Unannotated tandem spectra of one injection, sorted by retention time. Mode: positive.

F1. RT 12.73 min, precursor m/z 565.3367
93.0304 3%
111.0784 3%
155.1134 3%
197.0813 6%
199.1474 3%
280.2624 5%
282.2854 6%
299.3055 7%
308.2939 4%
310.3096 16%
328.1385 3%
365.0793 4%
403.1626 3%
454.2273 4%
506.3527 5%
562.3579 4%
563.5598 11%
565.3380 100%

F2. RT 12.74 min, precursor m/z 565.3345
102.0947 4%
123.0814 10%
217.9014 4%
235.0011 4%
261.1565 4%
281.2965 7%
282.2819 17%
283.2810 4%
284.2910 4%
291.2119 4%
308.2953 4%
309.1631 5%
310.3163 10%
333.2407 3%
399.2785 4%
563.5212 4%
563.5603 4%
565.3359 100%

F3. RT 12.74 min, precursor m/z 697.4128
156.0956 4%
158.9937 3%
159.1178 4%
181.0820 3%
184.0758 24%
188.8981 3%
235.1290 3%
239.1392 4%
251.1361 4%
281.1359 4%
290.0981 3%
321.1719 3%
425.2086 4%
451.2433 3%
501.4030 4%
549.4274 3%
695.5385 3%
697.4132 100%

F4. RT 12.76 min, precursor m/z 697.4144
95.0523 4%
101.0685 4%
119.0855 6%
126.1021 5%
161.1292 3%
184.0714 34%
195.0980 4%
251.9176 4%
252.1647 4%
253.1395 4%
258.7897 4%
307.1560 5%
359.1602 5%
419.1874 4%
434.1407 3%
463.1175 5%
463.2317 3%
697.4127 100%

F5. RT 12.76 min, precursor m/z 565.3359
121.9535 4%
123.0966 6%
138.0998 4%
165.0577 4%
193.0800 4%
193.1590 4%
197.0813 4%
212.1186 4%
219.1666 4%
271.1140 4%
281.2722 6%
282.2816 13%
310.3059 12%
317.8685 4%
518.6710 4%
542.7302 4%
563.2861 6%
565.3394 100%

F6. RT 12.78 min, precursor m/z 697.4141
86.0936 5%
95.0855 5%
179.1056 4%
184.0731 48%
233.1177 5%
257.1367 4%
258.1053 4%
265.1918 6%
267.1173 4%
271.1138 8%
277.1079 4%
285.1616 4%
375.8417 4%
449.2177 4%
590.9655 5%
617.9880 5%
695.3227 4%
697.4152 100%

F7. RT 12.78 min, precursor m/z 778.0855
86.0971 5%
121.1041 2%
124.9994 11%
146.9818 4%
184.0738 100%
185.0740 3%
210.9174 2%
245.9398 1%
371.1050 2%
598.4911 1%
599.5099 1%
693.9976 9%
721.4730 4%
736.0395 3%
758.5700 1%
774.6215 5%
775.5455 2%
775.6104 2%

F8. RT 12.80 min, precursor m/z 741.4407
81.0744 11%
109.1012 9%
119.0881 6%
147.0728 6%
149.0417 9%
184.0735 100%
243.1719 6%
282.2953 6%
299.0628 20%
306.2760 7%
343.1874 6%
415.0465 6%
441.2177 7%
599.4940 16%
603.5334 23%
604.5327 8%
739.3635 7%
741.4384 97%

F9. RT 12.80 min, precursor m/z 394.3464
123.0858 7%
125.0018 12%
127.0031 5%
134.0957 7%
140.0777 4%
165.0884 4%
184.0750 16%
193.0834 4%
224.1786 4%
226.0333 5%
231.7949 5%
262.2482 5%
284.3110 4%
333.8309 4%
363.7739 4%
378.3077 5%
385.3260 4%
394.3461 100%

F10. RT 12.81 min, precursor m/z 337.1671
95.0818 21%
100.0738 25%
114.0901 17%
120.0694 19%
122.9716 17%
185.0611 19%
189.0067 32%
195.1514 22%
215.9913 24%
249.1033 17%
249.1459 16%
254.8700 21%
278.0236 19%
279.1271 35%
279.1554 19%
293.8906 21%
335.2201 51%
337.1646 100%

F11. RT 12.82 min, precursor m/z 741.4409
81.0697 5%
124.9985 7%
147.0660 4%
184.0736 100%
185.0717 4%
239.0931 4%
281.0502 5%
299.0652 7%
301.0597 5%
342.0194 4%
359.0333 5%
403.1871 5%
415.0451 4%
430.0859 4%
603.5424 12%
604.5491 8%
605.5428 4%
741.4377 57%

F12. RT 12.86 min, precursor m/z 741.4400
86.0968 10%
147.0683 7%
149.0450 7%
184.0729 80%
185.0777 9%
239.0950 10%
281.0507 8%
282.2790 8%
299.0624 27%
300.0695 6%
341.0263 8%
359.0332 10%
360.0284 8%
503.1043 7%
603.5379 15%
604.5490 8%
695.4330 6%
741.4371 100%

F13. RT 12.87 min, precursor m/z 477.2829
138.9835 5%
141.1602 6%
175.0164 5%
187.1550 6%
194.9821 8%
197.0929 6%
207.1577 6%
223.0165 7%
251.0429 6%
263.8861 8%
288.8781 5%
360.2717 7%
363.1702 18%
364.1785 5%
474.4110 10%
475.1997 7%
475.3294 8%
477.2801 100%

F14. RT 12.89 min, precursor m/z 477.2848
121.0996 7%
166.0953 5%
176.1499 5%
188.0834 5%
189.0896 7%
219.1696 5%
251.0394 5%
307.1071 8%
309.1830 5%
328.1597 7%
363.1475 9%
363.1701 10%
377.2728 5%
387.1117 6%
415.3238 5%
419.2322 14%
433.1674 6%
477.2841 100%

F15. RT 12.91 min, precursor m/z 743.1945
147.0653 16%
149.0458 41%
167.0565 22%
184.0741 94%
225.0419 18%
239.0951 38%
281.0504 20%
299.0618 100%
300.0630 24%
301.0627 17%
344.9754 13%
355.0737 16%
359.0324 29%
415.0368 17%
429.0880 25%
503.1098 27%
504.1087 18%
741.4460 66%

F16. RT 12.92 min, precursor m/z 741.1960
147.0674 15%
149.0448 41%
167.0558 16%
184.0734 56%
225.0449 26%
239.0946 32%
266.9998 16%
281.0511 20%
299.0623 100%
300.0609 27%
344.9753 24%
355.0683 19%
359.0280 26%
415.0405 21%
429.0895 34%
430.0928 17%
503.1099 47%
504.1112 17%

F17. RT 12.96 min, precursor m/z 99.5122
78.9990 22%
83.9966 20%
88.0051 59%
89.0018 25%
97.0111 100%
97.9896 14%
98.0077 5%

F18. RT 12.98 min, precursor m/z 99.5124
78.9980 16%
79.9948 9%
88.0043 81%
89.0070 13%
93.0025 10%
97.0095 100%
98.0076 30%

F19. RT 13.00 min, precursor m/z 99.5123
76.9346 4%
79.0009 19%
79.1108 3%
83.9979 8%
86.9408 3%
88.0043 100%
88.0572 2%
89.0018 20%
96.9896 5%
97.0097 82%
97.1121 4%
98.0071 25%

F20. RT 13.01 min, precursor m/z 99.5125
76.9321 3%
78.9972 4%
79.9976 5%
83.9961 9%
88.0046 100%
89.0011 5%
97.0091 58%
98.0072 18%

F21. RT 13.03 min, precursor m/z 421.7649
86.0964 60%
124.9988 54%
135.9704 29%
140.9829 25%
153.0204 26%
163.0126 27%
176.9919 24%
184.0720 62%
189.0047 59%
197.0119 23%
201.0087 24%
203.0216 24%
221.0445 24%
239.0576 26%
268.0835 23%
337.1673 100%
339.1641 75%
419.2166 28%

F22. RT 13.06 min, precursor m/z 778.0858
85.0264 2%
86.0967 3%
125.0004 5%
146.9806 5%
184.0729 100%
185.0772 4%
236.9598 2%
361.2673 4%
380.6748 4%
420.3307 2%
561.9755 3%
575.5006 2%
693.9883 17%
694.9866 2%
736.0401 7%
774.6000 6%
775.5743 4%
778.0802 2%

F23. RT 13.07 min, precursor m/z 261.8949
139.0093 43%
156.0445 79%
163.0706 49%
183.0318 39%
192.8676 63%
205.0222 43%
209.8996 49%
231.8592 71%
233.8848 60%
235.8972 43%
238.8456 51%
243.8856 54%
246.9072 36%
251.9117 89%
258.8878 40%
259.8843 41%
260.1995 100%
261.8968 80%

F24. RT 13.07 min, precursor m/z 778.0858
86.0961 6%
119.0855 2%
125.0004 16%
146.9775 3%
153.0006 3%
164.9937 3%
184.0731 100%
185.0722 4%
355.0719 4%
422.3205 2%
449.9660 3%
561.9617 3%
693.9855 19%
736.0411 10%
756.5729 2%
774.5706 3%
774.5922 3%
775.5832 4%

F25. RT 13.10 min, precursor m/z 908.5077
86.0963 4%
102.0939 5%
104.1073 16%
146.9807 7%
184.0714 11%
246.9061 6%
283.0151 5%
284.0003 4%
286.0023 4%
305.9812 89%
306.9790 15%
307.9840 9%
369.1841 3%
422.0698 3%
603.5389 5%
628.6149 4%
906.5019 8%
908.5078 100%

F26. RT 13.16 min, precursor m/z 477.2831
114.0691 4%
123.0810 5%
125.1312 4%
138.0105 5%
156.9985 4%
164.0685 4%
171.0146 5%
179.1130 4%
223.1252 5%
243.0833 5%
280.8432 4%
358.1835 7%
419.2177 4%
419.2455 7%
439.4462 5%
475.3179 5%
475.4033 11%
477.2839 100%

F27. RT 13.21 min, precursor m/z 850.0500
125.0005 4%
184.0737 55%
185.0791 5%
228.9089 3%
235.9789 3%
431.9466 3%
451.9510 4%
471.9559 3%
665.5009 3%
675.9894 8%
808.0026 100%
809.0045 14%
810.0131 4%
832.5801 6%
833.5866 5%
834.5967 4%
835.6222 3%
850.0447 17%

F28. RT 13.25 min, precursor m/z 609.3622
155.0321 3%
193.0496 2%
199.0355 2%
202.0467 3%
207.0297 2%
244.0118 2%
266.9905 2%
283.1179 2%
291.2348 2%
299.3118 2%
308.2924 2%
309.1649 2%
379.2071 2%
597.9592 2%
607.3481 3%
607.3856 2%
607.6382 2%
609.3644 100%

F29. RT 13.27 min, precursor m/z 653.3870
163.0764 2%
170.0515 3%
184.0697 3%
187.0231 2%
221.1222 3%
331.2617 3%
336.1451 2%
390.9333 3%
411.3243 4%
519.3376 2%
538.2960 3%
581.2960 3%
645.1376 2%
650.6564 8%
651.2840 3%
651.3489 2%
651.4077 3%
653.3857 100%

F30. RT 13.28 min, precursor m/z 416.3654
122.0718 4%
123.0815 3%
150.0668 10%
151.0755 61%
152.0820 9%
161.0581 1%
163.0726 1%
164.0824 2%
173.0954 1%
176.0840 1%
177.0894 3%
178.0918 1%
184.0752 1%
191.1070 11%
192.1113 3%
205.1234 1%
275.0026 1%
416.3654 100%

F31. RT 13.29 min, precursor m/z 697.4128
95.0841 8%
133.1049 3%
140.0695 2%
180.1428 3%
184.0751 8%
195.0945 3%
211.1283 3%
227.0156 3%
231.0866 3%
239.2372 2%
243.2402 3%
299.0640 3%
320.8742 3%
325.1057 3%
438.7647 2%
489.2064 3%
694.4974 3%
697.4135 100%

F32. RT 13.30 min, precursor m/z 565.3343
137.0595 3%
177.0923 3%
184.1068 3%
209.0882 2%
213.0847 3%
227.0938 3%
243.0859 6%
265.1426 4%
267.2724 3%
282.2729 7%
282.8263 3%
287.1082 2%
309.2897 3%
310.3093 3%
311.3069 8%
563.3099 3%
563.3503 3%
565.3305 100%

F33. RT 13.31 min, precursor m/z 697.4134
85.0690 4%
125.0012 3%
144.0765 4%
155.0290 5%
179.1081 4%
181.1204 5%
214.0825 4%
223.0912 4%
233.1909 4%
283.1005 4%
301.0510 4%
359.1682 9%
415.1680 4%
425.1969 4%
430.1085 4%
655.9086 4%
695.4617 4%
697.4140 100%

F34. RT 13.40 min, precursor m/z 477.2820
81.9033 5%
123.0786 5%
129.0671 4%
181.0797 4%
238.8990 4%
251.0412 10%
291.1310 4%
295.3216 4%
307.1143 8%
307.2108 4%
363.1718 15%
379.3132 5%
380.1360 4%
419.2396 9%
431.3629 5%
475.2652 4%
475.4181 5%
477.2841 100%

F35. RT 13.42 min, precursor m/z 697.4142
81.0718 3%
135.1185 4%
151.1134 4%
165.0947 8%
178.1344 3%
193.1576 19%
202.1048 3%
221.1613 4%
227.1248 3%
288.8800 3%
290.1016 2%
311.1420 3%
335.2254 4%
363.1772 4%
475.2957 3%
625.3110 3%
695.3642 4%
697.4124 100%

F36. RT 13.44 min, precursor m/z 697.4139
167.0173 4%
181.0828 5%
184.0765 8%
184.1043 3%
186.0489 3%
193.1635 3%
197.0781 3%
221.1558 7%
268.9730 2%
271.1164 3%
271.1522 3%
285.1313 3%
359.1675 3%
363.1731 6%
475.2946 4%
507.2525 3%
695.4407 7%
697.4146 100%

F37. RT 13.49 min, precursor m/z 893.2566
167.0533 15%
184.0753 19%
223.0648 14%
225.0420 24%
267.0011 44%
281.0502 21%
285.0122 24%
299.0594 47%
301.0596 14%
355.0724 100%
356.0681 43%
359.0307 25%
360.0305 18%
371.1015 26%
372.1068 13%
373.0915 12%
429.0903 16%
445.1193 24%

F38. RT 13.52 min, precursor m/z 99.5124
78.9998 7%
79.9965 9%
83.9958 6%
88.0042 55%
89.0020 18%
89.9491 6%
97.0100 100%
98.0074 31%

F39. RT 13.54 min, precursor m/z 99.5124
76.9355 4%
79.9953 6%
84.0445 6%
88.0045 61%
89.0028 27%
97.0095 100%
97.9530 4%
98.0051 21%

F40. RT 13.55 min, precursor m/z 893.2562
149.0467 20%
184.0748 24%
195.0994 19%
207.0317 18%
223.0615 33%
225.0404 49%
239.0969 38%
281.0490 34%
285.0092 24%
299.0621 51%
342.0135 22%
355.0709 100%
359.0273 40%
360.0228 29%
429.0892 25%
445.1226 23%
503.1057 26%
577.1118 21%

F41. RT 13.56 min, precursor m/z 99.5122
78.9996 11%
84.9962 13%
88.0048 100%
88.0362 12%
89.0016 10%
97.0095 47%

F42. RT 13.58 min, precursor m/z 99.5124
77.9874 10%
78.9998 18%
79.9977 9%
80.0871 4%
83.9952 22%
88.0043 59%
93.0018 12%
96.9735 10%
97.0101 100%

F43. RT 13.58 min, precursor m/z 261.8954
109.0647 34%
113.0608 32%
114.9536 26%
144.0842 24%
205.8883 26%
211.8915 24%
216.8848 26%
227.1339 23%
228.9059 26%
230.8586 23%
233.9029 92%
235.0236 32%
238.8805 41%
251.9091 35%
256.8879 47%
260.1499 21%
260.2126 22%
261.8914 100%

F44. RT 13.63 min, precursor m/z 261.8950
98.9609 19%
115.9649 26%
126.9700 25%
188.9832 20%
193.0022 20%
194.8805 29%
196.0039 22%
210.8889 38%
215.8840 25%
219.1707 19%
220.8687 35%
221.8866 21%
228.8944 28%
233.8998 47%
238.8860 40%
245.1923 20%
251.9081 19%
261.8951 100%

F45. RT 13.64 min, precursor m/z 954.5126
97.0667 5%
104.1081 7%
146.9792 10%
184.0736 100%
185.0739 5%
186.0807 4%
235.0855 4%
305.9886 5%
526.2740 4%
625.5161 6%
785.4594 11%
786.6121 20%
787.6035 10%
787.6641 5%
788.6112 9%
808.5284 4%
808.5797 11%
909.4982 5%

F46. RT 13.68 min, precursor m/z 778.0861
86.0947 3%
95.0873 5%
119.0841 3%
124.9999 14%
133.1005 3%
184.0733 100%
297.9256 3%
385.2753 8%
390.2748 3%
420.3291 3%
561.9728 4%
633.5316 3%
639.5734 4%
693.9915 35%
694.9856 4%
736.0353 9%
775.5601 4%
776.5548 3%

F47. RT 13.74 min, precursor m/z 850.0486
161.1373 2%
175.9888 4%
184.0731 23%
236.9542 3%
245.9374 6%
247.7488 3%
297.9360 3%
319.0126 3%
319.9295 5%
523.9475 3%
563.9705 4%
603.5355 3%
675.9909 3%
807.8941 5%
808.0021 100%
809.0058 17%
832.5765 3%
850.0466 10%

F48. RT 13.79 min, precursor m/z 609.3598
111.0418 1%
111.0821 2%
184.0681 1%
190.9062 2%
221.1602 2%
235.0032 2%
281.0917 2%
282.2850 1%
310.3144 3%
341.3086 2%
356.0695 2%
371.1002 2%
477.0700 1%
563.3580 2%
594.3371 2%
607.3431 3%
607.4002 2%
609.3626 100%

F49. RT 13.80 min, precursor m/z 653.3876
139.0431 3%
151.0975 2%
178.9022 2%
202.0435 3%
207.0641 2%
241.1553 3%
265.0068 2%
271.1555 3%
287.1436 2%
349.1293 2%
375.1557 3%
403.2014 2%
419.1850 4%
472.9378 2%
494.9821 2%
650.6389 3%
651.3581 2%
653.3871 100%

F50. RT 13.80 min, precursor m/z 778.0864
86.0956 5%
98.9864 3%
107.0829 4%
121.1021 3%
125.0004 9%
184.0741 100%
185.0775 5%
385.2762 17%
386.2812 7%
633.5154 6%
693.9924 36%
695.0012 4%
736.0375 9%
737.0539 4%
774.5474 5%
775.5485 4%
775.6354 4%
776.5696 6%

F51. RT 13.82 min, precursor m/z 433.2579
85.0985 6%
99.0430 7%
151.0426 5%
166.0963 7%
167.0722 6%
177.1310 6%
177.9799 6%
184.0803 6%
187.0267 6%
240.0404 6%
314.2739 6%
326.1635 5%
342.7990 5%
392.1689 6%
413.7477 6%
431.1982 8%
431.3825 6%
433.2569 100%

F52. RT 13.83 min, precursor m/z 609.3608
108.0858 2%
153.0582 2%
170.0538 2%
213.0636 2%
225.0795 2%
256.9811 2%
266.2802 3%
267.2858 2%
273.1526 2%
285.2672 2%
325.3014 2%
379.1654 2%
445.1090 2%
537.2611 2%
564.3657 2%
607.3072 2%
607.6276 2%
609.3589 100%

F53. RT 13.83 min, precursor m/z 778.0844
86.0976 3%
125.0007 8%
146.9826 7%
184.0737 100%
244.9267 4%
361.2767 5%
371.1030 3%
385.2787 5%
390.2733 3%
521.9579 3%
693.9897 27%
694.9933 6%
695.9999 3%
736.0317 7%
774.5482 4%
774.5970 3%
775.5619 4%
778.0840 5%

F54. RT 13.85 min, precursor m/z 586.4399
197.0855 16%
197.1156 24%
207.0985 16%
250.0617 57%
282.2431 19%
306.1209 71%
307.1175 16%
359.2088 16%
362.1963 34%
418.2480 25%
464.3467 17%
472.3069 15%
474.3180 89%
475.3195 54%
476.3173 18%
530.3782 33%
531.3737 28%
586.4431 100%

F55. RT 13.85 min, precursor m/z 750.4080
184.0732 35%
219.0970 7%
279.1189 5%
364.2632 8%
385.2730 13%
487.1819 8%
638.2939 7%
693.3459 21%
694.3431 10%
695.3509 12%
708.0166 5%
709.3833 100%
710.3395 9%
710.3881 67%
711.3828 60%
712.3766 18%
747.6062 11%
748.5154 8%

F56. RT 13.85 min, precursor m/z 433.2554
86.0965 6%
135.0802 6%
166.1023 13%
181.0536 6%
184.0710 6%
189.1128 7%
190.8948 6%
234.9073 6%
265.2572 6%
275.1660 7%
362.2041 7%
386.9471 6%
394.2641 6%
430.3801 7%
431.1664 7%
431.2961 11%
431.3703 6%
433.2584 100%

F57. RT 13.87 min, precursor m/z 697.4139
155.0682 3%
167.0715 2%
189.0177 2%
189.0375 3%
190.9001 3%
194.9998 3%
234.2033 2%
257.1322 2%
260.2066 2%
290.0946 3%
329.1537 3%
368.2534 2%
402.7448 2%
493.3081 3%
537.3867 2%
584.9139 2%
693.4556 4%
697.4125 100%

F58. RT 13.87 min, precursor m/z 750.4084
97.0604 7%
124.9952 6%
184.0745 48%
191.1443 12%
219.0921 9%
369.1939 6%
385.2833 7%
387.2045 6%
473.1525 8%
677.3158 7%
693.3550 11%
694.3493 7%
695.3512 11%
709.3827 100%
710.3817 42%
711.3817 46%
712.3785 14%
713.3763 7%

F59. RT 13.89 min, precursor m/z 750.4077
173.1341 4%
184.0737 22%
219.0956 8%
299.0234 8%
315.0536 5%
317.0345 4%
331.1497 11%
332.1447 5%
385.2766 10%
473.1584 5%
693.3544 20%
694.3494 4%
695.3491 8%
696.3477 4%
709.3833 100%
710.3879 48%
711.3834 51%
712.3892 16%

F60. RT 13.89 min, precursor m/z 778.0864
86.0962 3%
93.0709 2%
123.0772 3%
125.0007 10%
146.9799 3%
184.0737 100%
185.0757 4%
226.9130 2%
317.9368 3%
361.2675 3%
385.2772 7%
390.2744 3%
637.5076 3%
693.9933 33%
694.9944 7%
736.0281 8%
774.5632 5%
775.5578 3%

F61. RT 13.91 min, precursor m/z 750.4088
184.0730 43%
219.0947 8%
299.0224 5%
331.1440 6%
359.2581 6%
385.2715 6%
473.1498 5%
653.3120 7%
655.3200 5%
677.3195 5%
693.3502 20%
694.3476 8%
695.3461 7%
709.3829 100%
710.3834 50%
711.3792 57%
712.3846 29%
713.3881 7%

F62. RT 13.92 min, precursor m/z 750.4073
184.0714 19%
191.1422 5%
219.0918 6%
299.0275 3%
331.1478 3%
385.2746 3%
471.1511 6%
653.3203 4%
677.3076 4%
693.3503 15%
694.3502 10%
695.3499 3%
709.3029 3%
709.3823 100%
710.3856 48%
711.3800 55%
712.3815 22%
713.3931 3%

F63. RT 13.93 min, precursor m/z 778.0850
86.0956 9%
124.9990 5%
143.0839 3%
146.9826 12%
184.0733 100%
225.9304 5%
337.9507 3%
385.2724 10%
390.2885 6%
420.3255 3%
561.9646 4%
609.3551 4%
634.5399 4%
693.9857 21%
695.0005 6%
696.0084 3%
736.0436 12%
774.5502 7%

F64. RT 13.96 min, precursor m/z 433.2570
137.0953 12%
157.0742 7%
164.1148 19%
165.0928 7%
167.0779 8%
167.9739 9%
193.0845 8%
203.0542 10%
205.1160 8%
290.9817 8%
344.9727 11%
373.1897 8%
373.3463 10%
388.7997 10%
407.3087 7%
412.2124 8%
431.2881 10%
433.2567 100%

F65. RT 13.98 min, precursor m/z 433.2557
80.9489 16%
113.0608 7%
123.0378 6%
139.0380 7%
164.0847 12%
165.0910 7%
166.0901 11%
178.0910 7%
180.1163 7%
198.8570 7%
205.1089 10%
272.1213 7%
373.2424 7%
391.1845 7%
409.9908 8%
430.3767 26%
431.3711 14%
433.2571 100%

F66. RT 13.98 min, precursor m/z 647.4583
119.0869 9%
123.0392 11%
139.0734 8%
151.0531 7%
159.1353 8%
162.0620 9%
165.0886 10%
177.0229 9%
195.0968 13%
197.0728 8%
209.1190 9%
232.9643 7%
235.0484 21%
264.2699 8%
319.2348 7%
347.1839 13%
591.3986 9%
647.4619 100%

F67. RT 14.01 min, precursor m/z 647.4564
80.9486 5%
113.9621 7%
117.0362 6%
131.0813 14%
148.1282 5%
189.1165 7%
215.0184 8%
220.1431 6%
235.0502 11%
247.1724 6%
249.8638 5%
347.1710 16%
395.2074 6%
407.2101 6%
441.2921 16%
517.8368 6%
645.5507 6%
647.4518 100%

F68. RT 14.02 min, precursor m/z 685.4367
86.0959 18%
121.0609 20%
146.0204 19%
150.1350 18%
165.0965 18%
183.0614 18%
184.0771 41%
227.2191 21%
237.1062 24%
259.1674 18%
337.1560 19%
389.2469 18%
445.3345 23%
643.5878 23%
683.3733 23%
683.4573 37%
683.6299 20%
685.4432 100%

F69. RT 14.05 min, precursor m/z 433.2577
135.0827 5%
147.1075 5%
152.0860 6%
153.9884 4%
164.1198 4%
165.0914 13%
184.0390 5%
191.0581 6%
192.0735 5%
205.1232 4%
211.0791 5%
303.2345 5%
373.2010 4%
375.0840 4%
430.3738 6%
431.2470 5%
431.3795 5%
433.2578 100%

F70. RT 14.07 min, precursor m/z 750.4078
147.1187 2%
184.0737 7%
195.0197 2%
299.0233 2%
315.0591 2%
385.2778 2%
387.2077 3%
431.1194 2%
471.1503 2%
487.1910 2%
693.3472 13%
694.3469 5%
695.3502 6%
709.3815 100%
710.3836 55%
711.3808 52%
712.3818 17%
713.3915 4%

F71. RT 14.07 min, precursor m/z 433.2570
95.0859 5%
135.0038 5%
139.1436 7%
145.1056 5%
165.0943 10%
172.0927 5%
190.8999 6%
193.0914 7%
217.8727 5%
225.0993 8%
225.9721 5%
255.2578 6%
269.7239 5%
363.1576 7%
388.7817 8%
430.3665 10%
431.3604 14%
433.2562 100%

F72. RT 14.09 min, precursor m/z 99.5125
78.9998 37%
82.9219 6%
88.0047 100%
89.0036 16%
97.0091 57%
98.0061 66%

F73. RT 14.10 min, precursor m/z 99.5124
79.0005 23%
79.9963 20%
83.9995 11%
88.0030 41%
89.0028 31%
94.9429 6%
97.0107 100%
98.0050 13%

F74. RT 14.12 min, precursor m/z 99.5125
78.9996 22%
88.0036 47%
89.0007 9%
97.0100 100%
97.9552 5%
98.0071 15%

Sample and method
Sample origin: Homo sapiens
Acquired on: maXis 4G
Preparation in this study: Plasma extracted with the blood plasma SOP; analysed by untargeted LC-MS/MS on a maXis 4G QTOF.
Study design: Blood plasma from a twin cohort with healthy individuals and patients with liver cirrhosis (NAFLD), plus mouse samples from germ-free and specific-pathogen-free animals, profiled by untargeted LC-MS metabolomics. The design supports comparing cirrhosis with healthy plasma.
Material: blood plasma
Clinical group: healthy
Project: Nobel twin study blood plasma
